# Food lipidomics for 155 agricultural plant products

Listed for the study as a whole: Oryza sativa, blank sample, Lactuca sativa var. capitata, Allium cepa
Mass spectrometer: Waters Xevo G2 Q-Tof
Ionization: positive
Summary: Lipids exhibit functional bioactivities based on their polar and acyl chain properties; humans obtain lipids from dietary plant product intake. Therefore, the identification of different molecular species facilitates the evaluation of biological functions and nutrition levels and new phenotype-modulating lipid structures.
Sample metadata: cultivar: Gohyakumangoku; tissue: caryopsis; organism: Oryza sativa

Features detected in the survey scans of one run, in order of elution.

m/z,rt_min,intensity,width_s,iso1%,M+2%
229.143,0.56,1.2e3,4,-,-
185.119,0.56,9.4e2,9,-,-
193.123,0.56,8.5e2,3,-,-
251.174,0.56,6.8e2,2,-,-
167.071,0.56,6.3e2,3,-,-
187.100,0.57,1.2e3,3,-,-
244.155,0.57,9.7e2,2,-,-
141.092,0.57,9.2e2,6,-,-
167.105,0.57,8.1e2,2,-,-
101.060,0.57,8.7e2,4,-,-
149.932,0.58,1.8e3,53,-,-
239.129,0.58,1.5e3,4,-,-
283.158,0.58,8.8e2,4,-,-
274.166,0.58,8.6e2,3,-,-
185.085,0.58,6.1e2,2,-,-
215.166,0.58,6.0e2,1,-,-
255.163,0.58,1.1e3,3,-,-
251.158,0.58,8.3e2,2,-,-
251.186,0.58,8.3e2,2,-,-
269.141,0.58,6.7e2,3,-,-
217.110,0.58,5.9e2,3,-,-
332.200,0.58,5.9e2,2,-,-
249.205,0.58,1.2e3,6,-,-
243.124,0.58,1.1e3,12,-,-
181.121,0.58,7.7e2,2,-,-
125.097,0.58,6.5e2,4,-,-
241.149,0.59,7.9e2,2,-,-
267.157,0.59,1.1e3,3,-,-
185.080,0.59,9.1e2,4,-,-
295.189,0.59,8.3e2,2,-,-
195.100,0.59,7.6e2,1,-,-
171.103,0.60,9.0e2,6,-,-
246.176,0.60,6.1e2,3,-,-
229.146,0.61,1.5e3,3,-,-
313.234,0.61,6.3e2,2,-,-
269.246,0.61,7.9e2,5,-,-
137.101,0.62,8.0e2,2,-,-
269.141,0.62,7.6e2,11,-,-
211.102,0.63,9.8e2,3,-,-
199.172,0.63,9.1e2,5,-,-
241.146,0.63,8.6e2,4,-,-
193.126,0.63,8.3e2,2,-,-
230.145,0.63,7.0e2,2,-,-
209.121,0.63,6.9e2,2,-,-
207.157,0.63,5.9e2,3,-,-
197.117,0.63,1.1e3,18,-,-
195.126,0.63,9.2e2,2,-,-
276.146,0.63,7.2e2,2,-,-
237.150,0.63,6.5e2,6,-,-
225.193,0.63,6.2e2,3,-,-
111.081,0.63,6.1e2,3,-,-
169.124,0.64,6.5e2,11,-,-
181.090,0.64,5.9e2,2,-,-
213.115,0.64,1.3e3,2,-,-
331.192,0.64,8.2e2,4,-,-
195.103,0.64,6.3e2,2,-,-
205.087,0.65,1.3e3,3,-,-
227.167,0.65,7.2e2,3,-,-
183.141,0.65,6.1e2,3,-,-
188.960,0.65,1.2e3,6,-,-
195.140,0.65,9.4e2,6,-,-
391.279,0.65,7.7e2,3,-,-
276.179,0.65,6.4e2,1,-,-
245.141,0.65,6.3e2,4,-,-
283.154,0.65,7.3e2,5,-,-
304.172,0.65,7.0e2,2,-,-
253.186,0.65,6.0e2,3,-,-
262.165,0.66,9.6e2,7,-,-
209.155,0.66,6.0e2,3,-,-
245.137,0.66,7.8e2,3,-,-
271.148,0.66,6.3e2,4,-,-
246.170,0.67,1.3e3,2,-,-
269.242,0.67,8.1e2,4,-,-
239.201,0.67,6.1e2,5,-,-
195.099,0.67,1.0e3,1,-,-
229.108,0.67,6.9e2,8,-,-
288.181,0.68,1.5e3,2,-,-
251.183,0.68,1.2e3,3,-,-
241.144,0.68,1.2e3,2,-,-
304.178,0.68,7.0e2,2,-,-
285.168,0.68,6.8e2,6,-,-
197.156,0.68,6.8e2,2,-,-
239.130,0.69,1.2e3,7,-,-
267.159,0.69,1.1e3,3,-,-
171.152,0.69,8.6e2,2,-,-
225.149,0.69,6.9e2,7,-,-
257.137,0.69,6.2e2,4,-,-
187.093,0.69,5.9e2,5,-,-
167.106,0.70,1.0e3,10,-,-
253.179,0.70,6.4e2,2,-,-
228.193,0.70,1.5e3,5,-,-
190.962,0.70,1.1e3,4,-,-
253.147,0.70,1.0e3,6,-,-
195.103,0.70,6.6e2,6,-,-
251.194,0.70,6.6e2,2,-,-
237.181,0.70,6.6e2,3,-,-
255.120,0.70,6.3e2,4,-,-
171.101,0.70,9.7e2,4,-,-
262.169,0.70,8.8e2,5,-,-
171.144,0.70,8.3e2,2,-,-
197.079,0.70,8.1e2,1,-,-
213.152,0.71,9.4e2,8,-,-
269.174,0.71,7.2e2,2,-,-
244.151,0.71,7.2e2,4,-,-
318.194,0.71,6.5e2,6,-,-
239.127,0.72,1.2e3,5,-,-
129.101,0.72,9.7e2,2,-,-
243.120,0.72,8.0e2,2,-,-
231.159,0.72,7.0e2,2,-,-
195.123,0.72,6.9e2,6,-,-
185.118,0.72,1.1e3,3,-,-
199.103,0.72,8.1e2,2,-,-
127.075,0.72,7.1e2,7,-,-
115.078,0.73,7.7e2,6,-,-
293.175,0.73,7.4e2,3,-,-
227.196,0.73,6.7e2,4,-,-
274.161,0.73,6.4e2,2,-,-
218.139,0.73,6.2e2,2,-,-
302.193,0.73,6.0e2,3,-,-
188.954,0.73,1.7e3,3,-,-
391.276,0.74,1.1e3,2,-,-
332.224,0.74,8.8e2,2,-,-
171.104,0.74,1.2e3,3,-,-
245.141,0.74,9.7e2,3,-,-
187.100,0.74,6.4e2,4,-,-
260.145,0.75,1.4e3,3,-,-
304.183,0.75,7.2e2,3,-,-
251.127,0.75,6.0e2,2,-,-
255.160,0.76,1.5e3,8,-,-
153.091,0.76,1.1e3,9,-,-
169.127,0.76,8.2e2,3,-,-
129.103,0.76,7.7e2,2,-,-
237.153,0.76,9.5e2,2,-,-
199.098,0.76,7.4e2,3,-,-
257.139,0.76,7.0e2,6,-,-
199.134,0.76,6.3e2,9,-,-
288.182,0.76,1.0e3,4,-,-
239.163,0.76,8.8e2,4,-,-
391.285,0.76,6.8e2,4,-,-
197.156,0.76,6.3e2,3,-,-
157.087,0.77,1.5e3,20,-,-
316.198,0.77,6.9e2,6,-,-
167.110,0.78,1.1e3,3,-,-
274.165,0.78,9.5e2,2,-,-
262.165,0.78,7.7e2,5,-,-
269.176,0.78,6.9e2,6,-,-
255.155,0.78,1.1e3,2,-,-
103.956,0.78,5.9e2,2,-,-
288.177,0.79,1.1e3,1,-,-
251.185,0.79,1.1e3,3,-,-
293.173,0.79,6.0e2,3,-,-
260.151,0.79,1.1e3,3,-,-
226.186,0.79,6.8e2,1,-,-
244.158,0.80,1.3e3,5,-,-
269.247,0.80,9.5e2,12,-,-
129.102,0.80,8.9e2,4,-,-
255.226,0.80,6.2e2,4,-,-
195.100,0.80,6.1e2,2,-,-
209.117,0.80,1.4e3,7,-,-
230.147,0.80,8.4e2,2,-,-
255.123,0.80,1.4e3,2,-,-
201.112,0.81,1.5e3,3,-,-
225.193,0.81,7.8e2,3,-,-
272.151,0.81,7.1e2,6,-,-
302.196,0.81,5.9e2,2,-,-
269.137,0.82,1.1e3,5,-,-
215.127,0.82,9.3e2,4,-,-
245.136,0.82,6.5e2,4,-,-
213.149,0.82,1.1e3,11,-,-
225.150,0.82,9.4e2,2,-,-
255.166,0.82,8.9e2,2,-,-
239.163,0.83,1.4e3,3,-,-
225.113,0.83,1.0e3,5,-,-
195.140,0.83,7.4e2,3,-,-
318.188,0.83,7.4e2,2,-,-
295.221,0.83,1.5e3,3,-,-
167.108,0.83,1.3e3,12,-,-
149.925,0.83,9.6e2,2,-,-
239.130,0.83,9.2e2,6,-,-
237.149,0.83,7.3e2,4,-,-
107.070,0.83,6.0e2,2,-,-
239.158,0.83,1.1e3,3,-,-
181.123,0.83,9.8e2,2,-,-
253.182,0.84,9.7e2,6,-,-
199.099,0.84,7.3e2,3,-,-
209.155,0.84,6.1e2,2,-,-
285.171,0.84,6.0e2,2,-,-
246.171,0.84,1.7e3,2,-,-
170.126,0.84,1.6e3,9,-,-
267.154,0.84,1.0e3,2,-,-
199.170,0.84,8.8e2,4,-,-
274.162,0.84,8.7e2,5,-,-
113.061,0.84,6.9e2,2,-,-
139.114,0.84,6.9e2,3,-,-
245.139,0.85,9.6e2,4,-,-
115.078,0.85,9.0e2,4,-,-
229.144,0.85,1.5e3,18,-,-
205.087,0.85,1.3e3,7,-,-
251.190,0.85,1.1e3,2,-,-
255.193,0.85,9.4e2,2,-,-
299.152,0.85,7.1e2,3,-,-
165.093,0.85,7.1e2,13,-,-
225.151,0.85,6.9e2,3,-,-
195.100,0.85,6.3e2,2,-,-
273.168,0.85,6.2e2,2,-,-
304.179,0.85,6.0e2,4,-,-
227.202,0.86,1.1e3,7,-,-
197.116,0.86,1.1e3,5,-,-
185.121,0.86,1.1e3,3,-,-
440.283,0.86,8.0e2,2,-,-
245.135,0.86,7.0e2,2,-,-
283.153,0.86,6.9e2,1,-,-
187.097,0.86,6.7e2,5,-,-
169.122,0.86,6.3e2,5,-,-
197.151,0.86,5.9e2,2,-,-
155.109,0.87,1.4e3,5,-,-
253.139,0.87,9.9e2,3,-,-
269.146,0.87,9.0e2,2,-,-
179.107,0.87,1.3e3,1,-,-
253.145,0.87,1.1e3,6,-,-
269.251,0.87,9.7e2,2,-,-
304.289,0.87,6.4e2,2,-,-
249.152,0.87,5.9e2,1,-,-
288.179,0.88,1.2e3,3,-,-
171.103,0.88,1.2e3,8,-,-
129.102,0.88,7.4e2,2,-,-
234.134,0.88,6.1e2,1,-,-
185.083,0.88,1.0e3,2,-,-
241.145,0.88,8.6e2,2,-,-
391.290,0.88,8.5e2,3,-,-
269.134,0.89,1.3e3,2,-,-
304.170,0.89,9.6e2,2,-,-
127.077,0.89,7.2e2,5,-,-
185.116,0.89,1.3e3,1,-,-
195.103,0.89,9.9e2,5,-,-
225.184,0.89,7.5e2,1,-,-
255.125,0.89,6.3e2,2,-,-
239.121,0.89,1.3e3,2,-,-
227.205,0.89,5.9e2,3,-,-
171.153,0.90,6.3e2,2,-,-
332.191,0.90,6.0e2,2,-,-
137.097,0.90,9.6e2,3,-,-
228.200,0.91,1.6e3,2,-,-
269.178,0.91,1.1e3,3,-,-
171.147,0.91,1.1e3,6,-,-
269.140,0.91,8.0e2,2,-,-
325.199,0.91,8.0e2,2,-,-
229.109,0.91,7.6e2,9,-,-
304.180,0.91,5.9e2,3,-,-
225.106,0.91,1.2e3,2,-,-
241.156,0.91,1.1e3,2,-,-
139.075,0.91,9.1e2,4,-,-
151.113,0.91,7.7e2,2,-,-
129.092,0.91,6.4e2,2,-,-
229.140,0.92,1.5e3,2,-,-
255.159,0.92,1.2e3,6,-,-
391.281,0.92,9.1e2,2,-,-
267.119,0.92,7.5e2,4,-,-
280.159,0.92,6.6e2,4,-,-
211.094,0.92,1.0e3,4,-,-
283.158,0.92,9.6e2,3,-,-
253.143,0.92,9.4e2,3,-,-
185.120,0.92,8.7e2,3,-,-
139.115,0.92,7.6e2,2,-,-
255.119,0.92,7.1e2,2,-,-
227.170,0.92,6.5e2,3,-,-
205.085,0.92,1.3e3,1,-,-
288.184,0.92,1.2e3,2,-,-
157.087,0.92,1.2e3,6,-,-
141.092,0.92,1.1e3,4,-,-
391.276,0.92,8.6e2,3,-,-
295.222,0.92,6.8e2,2,-,-
271.189,0.93,1.0e3,2,-,-
109.100,0.93,7.5e2,4,-,-
267.155,0.93,1.2e3,3,-,-
258.134,0.93,7.5e2,2,-,-
246.170,0.94,8.3e2,4,-,-
211.176,0.94,6.4e2,2,-,-
119.088,0.94,6.0e2,2,-,-
318.188,0.94,9.3e2,2,-,-
237.151,0.94,6.0e2,3,-,-
297.240,0.95,6.6e2,3,-,-
237.147,0.95,6.4e2,2,-,-
241.146,0.95,9.1e2,9,-,-
195.138,0.96,1.1e3,3,-,-
190.967,0.96,1.1e3,2,-,-
193.125,0.96,8.8e2,3,-,-
179.108,0.96,7.7e2,6,-,-
241.139,0.96,7.2e2,3,-,-
199.096,0.96,6.3e2,6,-,-
113.060,0.96,6.3e2,1,-,-
318.198,0.96,5.9e2,4,-,-
239.129,0.96,1.3e3,6,-,-
185.115,0.96,1.1e3,2,-,-
272.153,0.96,8.8e2,3,-,-
235.135,0.97,7.1e2,2,-,-
243.122,0.97,6.7e2,5,-,-
157.084,0.97,9.9e2,2,-,-
274.167,0.97,8.0e2,5,-,-
295.189,0.97,6.4e2,1,-,-
190.958,0.98,1.4e3,14,-,-
228.132,0.98,8.6e2,3,-,-
139.049,0.98,1.4e3,6,-,-
195.103,0.98,8.9e2,7,-,-
212.138,0.98,7.4e2,2,-,-
223.138,0.98,7.1e2,2,-,-
197.115,0.99,1.2e3,2,-,-
171.150,0.99,1.2e3,5,-,-
129.104,0.99,8.3e2,3,-,-
127.081,0.99,6.0e2,3,-,-
271.154,0.99,5.9e2,2,-,-
225.112,0.99,1.1e3,11,-,-
201.112,0.99,1.0e3,9,-,-
185.121,0.99,8.8e2,2,-,-
119.087,0.99,6.2e2,2,-,-
260.152,0.99,1.1e3,3,-,-
253.177,0.99,8.1e2,8,-,-
255.123,0.99,7.6e2,2,-,-
207.156,0.99,6.7e2,2,-,-
295.228,0.99,6.7e2,3,-,-
229.145,1.00,1.4e3,6,-,-
391.288,1.00,7.0e2,5,-,-
311.298,1.00,6.4e2,3,-,-
197.154,1.00,6.3e2,2,-,-
197.118,1.00,1.2e3,9,-,-
251.173,1.00,1.0e3,1,-,-
209.115,1.00,8.1e2,3,-,-
246.134,1.00,5.9e2,2,-,-
205.085,1.01,1.5e3,3,-,-
269.175,1.01,1.0e3,4,-,-
228.197,1.01,1.6e3,6,-,-
167.103,1.01,1.3e3,4,-,-
294.206,1.01,1.2e3,6,-,-
201.116,1.01,9.7e2,2,-,-
193.120,1.01,9.4e2,7,-,-
297.243,1.01,7.9e2,4,-,-
257.139,1.01,6.6e2,6,-,-
195.135,1.02,9.3e2,2,-,-
337.235,1.02,8.9e2,2,-,-
119.091,1.02,7.2e2,5,-,-
318.192,1.02,6.6e2,8,-,-
239.167,1.02,6.3e2,5,-,-
269.249,1.02,1.2e3,8,-,-
209.120,1.02,1.0e3,8,-,-
157.088,1.02,1.0e3,3,-,-
215.127,1.02,9.3e2,4,-,-
241.142,1.02,9.2e2,4,-,-
262.166,1.02,7.6e2,7,-,-
285.175,1.02,6.3e2,5,-,-
199.135,1.02,1.0e3,4,-,-
187.096,1.02,1.0e3,2,-,-
223.133,1.02,6.5e2,3,-,-
288.180,1.04,1.2e3,6,-,-
253.215,1.04,8.7e2,3,-,-
302.198,1.04,8.5e2,4,-,-
139.112,1.04,8.2e2,4,-,-
211.096,1.04,1.1e3,3,-,-
253.143,1.04,1.0e3,4,-,-
184.105,1.04,7.1e2,3,-,-
256.158,1.04,6.8e2,3,-,-
179.112,1.04,6.1e2,3,-,-
274.165,1.05,7.5e2,4,-,-
277.182,1.05,7.0e2,2,-,-
179.103,1.05,7.3e2,3,-,-
221.118,1.05,6.8e2,6,-,-
204.121,1.05,6.5e2,4,-,-
251.130,1.05,6.1e2,2,-,-
260.153,1.06,1.3e3,1,-,-
119.087,1.06,1.2e3,4,-,-
137.091,1.06,9.3e2,2,-,-
139.073,1.06,7.9e2,3,-,-
255.159,1.06,1.5e3,12,-,-
225.151,1.06,8.0e2,7,-,-
391.275,1.06,7.4e2,4,-,-
230.140,1.06,6.4e2,5,-,-
253.184,1.07,7.4e2,2,-,-
119.093,1.07,6.7e2,2,-,-
197.114,1.07,1.2e3,4,-,-
251.185,1.07,1.2e3,5,-,-
157.085,1.07,9.9e2,4,-,-
167.104,1.08,1.0e3,1,-,-
185.117,1.08,9.7e2,5,-,-
111.081,1.08,9.2e2,5,-,-
267.158,1.08,8.6e2,6,-,-
251.161,1.08,8.1e2,4,-,-
195.139,1.08,6.6e2,4,-,-
179.106,1.08,9.5e2,14,-,-
255.192,1.08,8.3e2,3,-,-
223.135,1.08,8.0e2,4,-,-
181.122,1.08,7.2e2,8,-,-
203.125,1.09,8.9e2,2,-,-
245.141,1.09,7.9e2,4,-,-
293.174,1.09,7.9e2,7,-,-
309.200,1.09,7.0e2,3,-,-
188.958,1.09,1.5e3,14,-,-
239.126,1.09,1.2e3,7,-,-
227.202,1.09,1.1e3,10,-,-
280.163,1.09,7.9e2,4,-,-
239.167,1.09,7.6e2,2,-,-
285.168,1.10,1.1e3,2,-,-
